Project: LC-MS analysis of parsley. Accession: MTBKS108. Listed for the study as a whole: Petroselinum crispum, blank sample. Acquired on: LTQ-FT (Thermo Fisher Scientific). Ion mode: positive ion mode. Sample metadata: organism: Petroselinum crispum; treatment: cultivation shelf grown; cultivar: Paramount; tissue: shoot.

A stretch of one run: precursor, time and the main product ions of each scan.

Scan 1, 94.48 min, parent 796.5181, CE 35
414.4755	17
503.6100	18
505.3907	33
523.2374	15
533.5234	30
565.0357	17
577.6844	27
599.7023	32
624.9639	18
631.5371	23
632.6151	32
655.6653	22
691.5165	31
696.4448	16
704.0481	16
707.7036	52
735.9511	24
752.6907	20
768.5141	32
777.6000	48
778.5149	100
779.5076	27

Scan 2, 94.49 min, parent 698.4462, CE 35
333.3973	19
370.7795	15
389.3079	19
417.3279	22
449.5461	21
469.5286	14
501.2061	13
502.3501	100
503.3347	15
589.5126	12
614.5516	11
629.4612	17
639.3785	16
643.7004	11
646.3501	81
653.7018	13
655.7068	14
656.7488	19
664.4714	30
665.5184	17
681.6755	88
682.6870	28

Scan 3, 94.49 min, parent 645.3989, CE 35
211.2690	9
267.2430	14
269.0938	31
287.1849	9
305.2693	10
307.2813	14
323.2528	14
339.1386	11
341.3129	32
359.3349	21
377.2512	12
395.2444	32
397.3475	11
415.2880	32
433.3366	54
434.3107	10
501.3827	19
591.4818	17
609.4648	49
610.5569	23
627.4607	100
628.4842	35

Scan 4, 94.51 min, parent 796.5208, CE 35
497.9794	40
505.1091	33
519.6650	44
536.7333	26
582.8447	28
599.6375	25
605.6320	27
612.8311	28
613.6398	21
631.5765	28
634.2051	20
646.6810	21
680.4740	21
699.7288	25
720.7769	51
722.7867	32
737.5952	27
750.5269	21
759.6138	24
765.1373	26
769.3261	24
778.3739	100

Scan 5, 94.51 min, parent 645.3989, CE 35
221.0715	8
267.2501	10
269.2383	26
305.2478	9
307.3462	11
323.2626	18
339.2687	16
341.3447	26
359.2413	28
377.2797	10
395.2548	21
415.3019	34
416.3167	10
433.3013	47
434.2714	11
501.2982	14
553.4644	10
571.4789	13
609.4669	49
610.4320	27
627.4701	100
628.4772	44

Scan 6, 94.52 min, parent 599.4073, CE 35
209.1099	8
221.0716	25
233.0899	8
281.2216	8
287.2854	8
299.2689	8
313.2706	8
365.2618	5
373.3948	7
391.3514	16
419.3903	9
431.3239	7
441.4695	10
489.5082	10
506.7963	11
507.5655	46
525.4669	6
541.5217	7
563.4497	21
571.5269	10
580.5441	15
581.4651	100

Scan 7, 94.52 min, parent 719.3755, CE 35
353.2826	3
425.3135	6
441.3519	7
453.1907	8
469.2283	8
470.1998	9
471.3228	8
491.4459	25
507.4232	13
508.2938	33
509.4218	13
544.2799	3
591.3135	3
601.6017	3
622.2252	3
660.6055	5
663.5826	5
675.4763	3
685.0849	3
702.8167	27
703.6577	100
711.7673	3

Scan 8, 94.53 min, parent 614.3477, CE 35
349.3547	9
409.1152	13
412.3665	10
417.1082	9
429.2487	35
441.3131	19
454.4830	11
463.2287	14
503.5565	11
518.3332	10
551.4916	9
564.3077	9
565.3578	13
567.5586	28
568.4107	14
577.3350	15
578.7338	15
581.5881	16
586.2424	13
595.5070	100
596.5005	95
597.3748	36

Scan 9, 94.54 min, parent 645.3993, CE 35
195.2197	10
215.1371	8
269.1828	23
305.2858	12
307.3280	14
323.2828	16
339.2189	16
341.3624	32
359.2980	25
395.3240	29
397.3969	9
415.4020	25
433.2524	32
434.3491	12
501.3986	14
571.4518	11
585.4395	9
591.4717	12
609.4877	46
610.4274	25
627.4368	100
628.4484	43

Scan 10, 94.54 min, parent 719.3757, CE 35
300.3749	2
409.1675	3
453.3511	2
469.0728	7
470.2521	7
471.3670	11
481.4576	2
491.3990	33
507.2648	13
508.3734	25
509.4026	9
521.3061	4
536.6935	3
550.6046	3
569.5767	3
582.3725	3
660.6594	5
661.7081	8
667.4269	3
675.5246	5
702.6458	23
703.5006	100

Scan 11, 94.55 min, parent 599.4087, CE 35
203.2090	4
221.1843	19
233.2516	5
247.1522	5
281.2798	7
285.2504	5
319.3773	4
377.3768	6
387.3196	4
391.4295	12
419.4876	8
427.3406	5
429.1704	4
441.4824	4
489.2348	4
503.4922	4
507.3367	38
525.5363	4
541.5357	5
543.3585	5
563.4872	8
581.3533	100

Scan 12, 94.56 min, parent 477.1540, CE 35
163.0586	44
173.1035	9
191.1252	17
202.9509	5
215.1263	7
217.1231	7
245.1028	5
271.1150	4
287.1361	44
297.2179	4
299.1712	28
313.1417	5
315.1820	19
363.0750	4
375.2698	4
391.1227	6
392.1122	11
393.1792	21
431.4534	4
445.2990	4
449.2458	100
459.3289	21

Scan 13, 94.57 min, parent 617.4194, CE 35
209.1833	7
221.0457	11
225.1095	6
263.0387	6
275.3364	6
287.3444	6
389.1099	6
391.4075	9
403.1506	7
413.1641	8
427.3392	7
431.3538	16
455.3529	6
521.5148	7
524.4172	6
525.5955	10
559.5559	13
580.5250	7
581.4841	14
598.6578	64
599.5277	100
600.6082	7

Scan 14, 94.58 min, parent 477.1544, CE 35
159.0741	4
163.0081	47
173.0920	9
191.1195	15
215.0331	9
217.1746	7
245.1068	7
271.1619	3
287.1435	51
299.1871	26
313.2247	6
315.0906	17
363.1651	5
374.3570	3
391.1943	5
392.2451	14
393.2664	18
431.3015	5
445.3317	5
449.3198	100
458.4994	15
459.3050	19

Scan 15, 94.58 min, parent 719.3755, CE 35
375.2643	4
407.3625	3
453.5161	3
469.2407	10
470.2675	9
471.2922	7
491.4069	34
507.3788	13
508.2745	31
509.3213	11
565.7463	3
586.8818	3
603.3720	3
608.1556	3
647.3593	3
660.8209	6
661.7733	4
662.6392	4
674.6220	5
675.4576	3
676.6579	3
703.4815	100

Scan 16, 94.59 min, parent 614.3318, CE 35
280.7187	9
311.2783	9
319.0799	12
335.2072	15
371.2117	9
403.6519	8
415.3610	10
429.2774	29
451.4315	9
454.2748	10
469.3672	8
479.3558	17
481.3943	10
507.6818	10
525.4037	10
539.5115	9
553.5667	18
571.0616	12
577.4459	10
583.5411	11
595.4131	100
596.6274	59

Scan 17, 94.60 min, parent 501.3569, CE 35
149.1241	9
159.1593	12
173.1372	10
195.0574	40
196.1912	12
215.1584	13
269.1850	20
289.2398	11
311.2179	9
391.3321	36
392.3123	18
403.3331	15
409.3509	100
410.4232	59
427.4235	28
428.4416	15
445.3217	15
446.4903	12
465.4190	10
466.4154	11
483.4758	95
484.3972	65

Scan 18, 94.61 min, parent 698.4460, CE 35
267.2312	3
307.3226	4
312.3060	3
389.2448	5
411.2986	5
413.4658	3
483.4338	14
501.5289	100
519.4708	2
541.4036	3
565.3869	2
582.6263	4
588.6486	2
609.7543	5
627.7801	3
645.5417	47
661.6934	4
663.2245	14
664.5031	3
679.7373	17
680.7529	8
681.5851	3

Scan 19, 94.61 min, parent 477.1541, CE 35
158.9032	5
163.0777	52
173.0933	10
191.1144	12
203.0770	4
215.1048	12
217.1252	8
245.1439	9
287.1474	50
297.2343	4
299.2091	26
313.2391	4
315.1739	15
363.2643	6
391.1384	7
392.1394	12
393.2175	22
431.2745	5
445.1300	4
449.2368	100
458.5582	9
459.2937	20

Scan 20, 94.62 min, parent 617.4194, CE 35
221.1450	11
277.1616	6
325.3540	10
327.2518	7
364.2095	6
375.2332	6
377.3858	10
387.3661	9
391.3445	8
419.3823	9
427.3187	13
431.4188	14
455.3558	13
479.2830	9
499.3350	8
523.5779	8
525.5114	9
559.6245	10
580.4330	7
581.4858	9
598.5323	59
599.5654	100

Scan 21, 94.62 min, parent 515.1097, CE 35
191.0758	19
243.0989	19
291.2869	21
363.2736	21
415.1567	18
423.2432	29
427.2978	18
429.4288	26
430.2700	24
431.3134	20
447.3465	32
454.4043	18
455.4246	36
468.3064	24
470.3740	20
471.4935	26
479.4811	21
483.0626	18
483.9937	20
496.4653	84
497.4070	100
505.1399	21

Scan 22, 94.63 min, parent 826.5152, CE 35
310.7689	25
373.4017	28
467.4438	100
513.3020	56
529.2964	33
627.5291	44
645.7433	31
651.4656	33
657.3312	57
661.5734	84
692.4038	32
694.7641	39
716.5372	29
779.8957	37
780.5259	25
782.2903	36
790.5317	39
795.0010	41
796.6707	29
808.4349	46
809.8392	30
816.6902	42

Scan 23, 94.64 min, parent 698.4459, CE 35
307.3566	3
335.3866	1
391.3565	2
395.0772	1
409.3547	3
413.4164	1
447.4201	2
483.3578	5
501.4756	100
509.1934	1
519.6210	1
563.6368	2
566.3596	1
591.4832	1
609.4670	2
627.4343	5
645.4885	46
651.6937	1
662.8710	4
663.5449	7
679.8676	3
680.5673	2

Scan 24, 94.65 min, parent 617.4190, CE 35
225.1909	6
287.0519	7
291.2884	9
293.2699	6
307.0600	7
311.1203	7
339.0699	8
355.3329	7
377.2076	8
390.4460	9
391.4675	13
431.3881	24
455.3005	10
523.6558	8
524.5204	11
525.5667	14
541.6026	7
559.4881	15
581.4984	16
598.6894	64
599.5023	100
600.2294	8

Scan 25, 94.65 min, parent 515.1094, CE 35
191.0981	26
237.2173	16
279.2281	19
283.2739	27
319.0982	19
333.3819	16
335.1667	23
343.1711	15
363.2860	21
414.9588	24
429.3418	23
431.3308	28
433.2459	17
437.2363	17
465.1801	16
471.4556	15
479.4658	29
482.5327	18
483.2358	19
487.4251	17
496.3552	54
497.4485	100

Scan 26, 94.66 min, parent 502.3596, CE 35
158.9457	17
173.2181	11
177.0948	9
195.0593	41
196.1850	8
213.2121	8
215.1879	15
253.3116	10
269.2216	13
389.3720	12
391.3960	46
392.3993	24
403.3820	11
409.3973	100
410.4586	59
427.3746	27
428.5266	18
445.4875	9
465.4132	15
466.3528	9
483.3700	89
484.4480	72

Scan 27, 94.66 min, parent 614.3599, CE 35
271.2258	19
279.2331	10
297.2233	12
309.3360	11
335.3839	20
352.4372	10
401.4348	10
455.3638	21
463.2730	10
479.3532	18
521.3235	10
539.3419	28
553.2442	20
567.6685	32
569.5596	9
577.6935	18
578.9105	11
582.3206	11
584.9836	11
595.4357	100
596.6773	62
597.5540	10

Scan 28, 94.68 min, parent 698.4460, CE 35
269.0738	1
307.2883	5
409.4030	3
427.2930	1
483.3881	7
501.4465	100
519.3015	3
609.5114	3
627.4577	4
645.4633	46
663.0574	11
663.7145	5
679.5740	2
680.4732	1

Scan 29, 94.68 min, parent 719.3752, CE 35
275.2143	9
311.0989	7
333.0379	8
351.1967	7
354.3009	6
387.0621	7
405.3893	9
450.9626	7
469.3867	37
507.3408	100
511.7705	6
520.6638	7
546.4717	7
551.7218	6
563.4494	17
573.4321	6
583.2980	6
591.4760	12
599.6791	9
673.6058	15
674.6138	9
701.6832	15

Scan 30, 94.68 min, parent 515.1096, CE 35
221.0509	18
241.2136	16
293.2359	21
375.2903	21
381.4214	24
385.3571	33
418.6616	16
426.2020	16
429.4990	17
438.3363	16
441.1827	20
447.1423	16
451.1973	27
457.4010	24
458.9541	16
469.4342	26
470.3009	24
479.3547	22
482.2529	20
496.3636	77
497.3456	100
505.6775	16

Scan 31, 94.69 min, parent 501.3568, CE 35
149.1139	10
159.0773	14
173.0192	8
187.0838	8
195.0967	39
215.2053	8
253.1930	8
269.2277	11
289.3249	9
311.3621	7
391.3993	33
392.4149	15
403.3392	10
409.3864	100
410.4825	57
427.3725	27
428.4193	12
445.4760	15
446.4647	9
465.3920	10
483.4398	71
484.4859	63

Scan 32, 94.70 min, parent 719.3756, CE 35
211.2111	6
282.7632	7
311.1840	6
408.1760	8
459.4358	10
469.2880	41
492.2665	6
507.3193	100
509.3062	9
547.1888	13
555.3377	7
577.5325	5
606.4628	6
647.3591	7
672.7847	6
673.5134	5
675.7194	15
688.9402	6
690.8199	6
700.9166	9
701.7055	18
709.5357	8

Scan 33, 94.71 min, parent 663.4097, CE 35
353.3374	15
361.2165	17
410.9789	16
413.2728	15
469.4631	18
508.3847	13
520.4884	36
551.3924	31
552.4279	21
553.6431	13
590.4389	14
596.8057	15
605.1595	22
607.2142	16
608.3906	68
619.2737	20
620.9205	36
628.5084	17
633.2726	15
646.4699	48
647.4401	100
648.5547	19

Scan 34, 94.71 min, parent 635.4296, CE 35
221.1120	5
265.0466	4
279.1290	5
299.0388	6
300.0443	5
308.7878	5
334.9348	5
369.1814	5
425.1921	4
501.3126	4
510.6746	9
525.4005	4
533.2172	4
557.3412	5
573.5701	5
575.1051	7
577.5010	5
599.5067	5
615.9296	11
616.7535	49
617.4116	100
618.3229	27

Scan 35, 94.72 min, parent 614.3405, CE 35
331.1487	9
333.2371	8
357.1635	10
361.3748	8
387.4507	8
415.2969	10
421.3555	13
429.3735	11
463.5479	9
479.2663	15
499.3021	8
525.1070	17
527.4680	20
529.6199	11
539.2850	11
553.3428	15
555.4338	13
564.3997	8
567.5815	15
595.4561	100
596.5942	43
597.2609	19

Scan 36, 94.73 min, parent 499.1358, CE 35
283.1913	3
325.2892	3
327.0153	2
337.2188	3
349.2092	6
351.4056	3
370.1970	18
371.3222	3
409.2980	2
414.1517	100
415.2776	8
425.3759	2
427.3117	3
440.2702	3
441.2460	3
449.3083	4
455.1225	5
458.3492	16
471.2976	7
480.3207	12
481.4205	19
484.2673	4

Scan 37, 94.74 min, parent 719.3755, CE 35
255.0878	4
263.0357	6
307.2204	5
397.3774	6
405.4163	5
407.3650	4
421.4561	5
443.2963	8
469.2830	30
485.5516	9
507.3801	100
543.3058	9
547.4084	6
548.8151	7
555.2670	5
559.2792	5
584.0012	7
645.1070	5
659.6774	5
673.2828	5
701.0544	29
701.7245	7

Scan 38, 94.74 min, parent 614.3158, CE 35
202.9910	8
249.0834	8
331.0330	8
353.2625	8
389.3209	10
424.0516	8
441.3033	19
445.3962	8
479.4140	10
509.1365	10
514.3021	8
521.3544	9
525.2835	11
539.4819	9
553.5772	10
567.5421	11
569.5000	12
577.6279	10
581.4506	8
582.3250	8
595.4833	100
596.4691	48

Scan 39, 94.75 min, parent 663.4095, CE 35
268.1320	14
309.3483	12
347.3579	16
406.2700	20
461.4802	15
477.3568	15
501.5640	27
506.6804	22
517.5447	11
520.4703	30
552.4601	35
553.4063	12
600.4701	13
605.2289	33
607.5596	13
608.5292	57
621.3141	17
628.6307	12
629.4048	15
634.4335	15
646.5583	100
647.6548	85

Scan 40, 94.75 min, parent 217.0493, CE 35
114.9502	1
117.1206	1
145.0157	1
161.1153	3
173.0733	13
189.0009	3
199.1001	1
201.9722	100
203.0845	3

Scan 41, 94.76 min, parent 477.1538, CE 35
158.9428	8
162.9915	67
164.0507	11
172.9849	10
191.0139	24
203.0974	7
214.9429	10
217.0522	11
245.1287	12
287.1122	62
288.1357	16
299.1007	35
313.1990	7
315.0714	23
391.1425	8
392.1867	16
393.1714	35
394.2692	14
449.2059	100
450.2745	55
459.3136	30
460.3102	12

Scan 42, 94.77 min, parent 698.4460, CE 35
269.1133	4
389.0715	11
391.3703	5
413.4501	6
465.1888	6
477.2367	5
483.4462	9
501.5239	100
502.5019	11
517.3947	5
527.4301	8
565.4288	4
587.5879	6
627.5531	4
645.4539	31
646.4260	4
653.6025	8
662.1526	6
662.9332	7
663.6660	8
680.5237	9
681.4860	12

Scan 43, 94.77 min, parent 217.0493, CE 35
117.0939	2
143.0469	1
145.0090	1
160.9573	2
173.0796	14
175.1590	1
189.1142	4
199.2096	2
202.0773	100

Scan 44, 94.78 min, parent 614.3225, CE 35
277.2286	9
409.1383	10
419.2590	9
429.6684	10
438.3713	10
465.3063	9
469.3632	11
480.4084	8
522.4025	9
539.1772	11
553.4534	35
554.9072	22
555.5562	12
567.5237	12
568.5958	10
569.4193	14
577.1220	17
578.1842	12
583.4134	11
595.3732	100
596.3878	62
597.4157	15

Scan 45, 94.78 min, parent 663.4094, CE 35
233.1462	15
289.2862	15
310.6750	17
335.1392	13
355.8187	13
395.3850	10
413.3204	14
475.5583	18
503.5858	10
520.3377	15
552.4141	14
567.2089	15
593.6751	17
606.3388	14
607.4941	28
608.4195	100
609.4642	12
617.2861	11
628.5451	27
629.2912	22
646.4443	40
647.5806	87

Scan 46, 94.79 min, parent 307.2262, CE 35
90.9952	19
93.0005	24
95.0835	25
105.0282	19
106.9207	23
109.0624	30
119.0007	17
121.0815	42
123.1045	17
131.0686	25
133.0571	30
135.0370	52
137.1270	14
145.0469	33
147.0672	21
149.0576	32
159.1165	33
163.1364	16
173.2109	29
215.1229	100
233.1762	34
289.2713	40

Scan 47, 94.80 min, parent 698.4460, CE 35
333.3085	24
353.2956	13
387.2203	14
389.3549	30
499.2655	14
501.5343	100
502.5143	35
509.5055	19
533.4187	18
541.4560	13
562.4598	18
573.2667	13
615.3367	14
623.3895	14
625.4122	14
639.5506	18
641.4186	12
645.5317	61
653.4548	18
663.5511	25
680.9688	27
681.6147	56

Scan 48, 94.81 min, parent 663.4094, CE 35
226.8733	17
269.2094	19
309.3299	13
341.0345	18
411.4013	15
477.1863	13
491.5125	17
501.4740	26
503.4322	17
519.3657	18
533.3265	9
543.3913	13
551.3291	78
575.4191	15
603.4740	15
605.5589	9
607.4352	100
616.3948	12
617.2117	16
627.5901	19
644.6266	29
645.5699	48

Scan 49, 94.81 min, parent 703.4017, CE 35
453.3428	26
491.3828	100

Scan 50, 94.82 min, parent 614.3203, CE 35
289.1934	9
339.0864	7
374.3721	8
405.2396	11
421.2736	9
430.4217	7
443.2892	7
479.3023	9
503.0583	9
521.3441	13
539.6023	9
553.3145	14
555.5947	9
567.7555	10
568.5181	9
569.4819	12
570.3810	8
577.7422	14
586.7371	7
595.5152	100
596.3774	46
597.2397	21

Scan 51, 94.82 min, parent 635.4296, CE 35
221.1659	4
264.9431	2
271.2244	2
291.1714	6
307.1788	3
335.3095	5
383.3800	2
407.4504	3
435.4105	2
447.3801	4
485.4210	6
529.3340	3
547.3944	4
575.4896	5
577.5543	5
590.6880	3
598.4134	2
599.8113	3
603.5327	3
616.5186	27
617.4073	100
618.3719	22

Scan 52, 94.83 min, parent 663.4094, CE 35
267.2040	26
287.1369	15
309.1214	19
341.2393	23
359.3658	15
397.2903	12
411.3120	27
445.3041	10
491.4905	10
501.5093	28
503.0740	13
519.6970	13
551.4576	37
578.3390	14
607.4216	100
615.5392	15
617.3034	11
620.9627	15
627.4721	17
645.0436	52
645.7192	39
654.1773	16

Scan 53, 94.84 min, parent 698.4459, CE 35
333.3759	8
335.2723	9
471.5742	7
483.6811	7
501.4752	100
502.4788	32
513.3364	8
519.6926	8
527.6428	7
543.6530	9
573.5369	14
587.6354	11
596.6414	6
615.3233	6
637.4998	9
641.6625	11
645.4394	34
646.6798	18
661.3386	8
663.3861	22
680.7613	24
681.6505	25

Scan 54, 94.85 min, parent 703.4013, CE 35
453.2744	27
491.3621	100

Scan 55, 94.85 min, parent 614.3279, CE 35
317.2952	5
349.1825	6
383.1331	5
409.2711	6
410.1732	7
415.3631	6
455.4880	6
463.0507	11
469.4709	11
503.3314	8
521.5816	8
522.6307	6
539.6779	10
552.4223	6
553.3966	14
554.5388	7
567.7488	17
568.6299	10
569.3715	10
595.4081	100
596.5382	38
597.5148	10

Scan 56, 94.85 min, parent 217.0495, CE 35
115.0093	1
117.0027	1
145.1135	2
161.1025	2
173.1319	12
175.1689	1
189.1203	4
199.2340	2
201.9829	100

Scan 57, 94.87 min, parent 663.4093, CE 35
213.0553	16
214.9991	11
267.0867	17
307.2631	13
381.3417	16
413.4380	20
451.3737	12
481.3322	11
491.3833	12
495.3670	17
501.5205	52
513.4504	11
519.4477	28
527.4702	15
551.4988	39
605.5499	28
607.4272	100
617.3587	18
627.0955	19
627.7258	12
632.1821	14
645.2585	92

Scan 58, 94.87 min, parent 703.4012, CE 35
453.3033	27
491.3819	100
541.4825	1

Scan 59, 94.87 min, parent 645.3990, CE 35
215.2311	9
269.2766	23
285.2912	8
305.3096	8
307.2806	14
323.2740	23
339.3063	16
341.2768	38
359.3723	21
377.2596	11
395.3402	27
397.2632	11
415.3310	25
433.3961	41
501.3931	15
553.4669	9
571.4680	14
591.3674	13
597.4365	8
609.4360	62
626.8358	24
627.5004	100

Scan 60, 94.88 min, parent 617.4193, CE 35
181.1634	4
207.2312	4
221.2222	11
223.1186	6
225.1352	5
233.1834	5
277.2701	4
289.2021	5
291.3318	4
335.2879	5
364.4172	6
391.3599	7
431.2902	23
525.4969	8
541.5597	4
544.2100	6
559.5598	7
573.3300	6
581.4212	13
582.4797	11
599.5026	100
600.4882	31
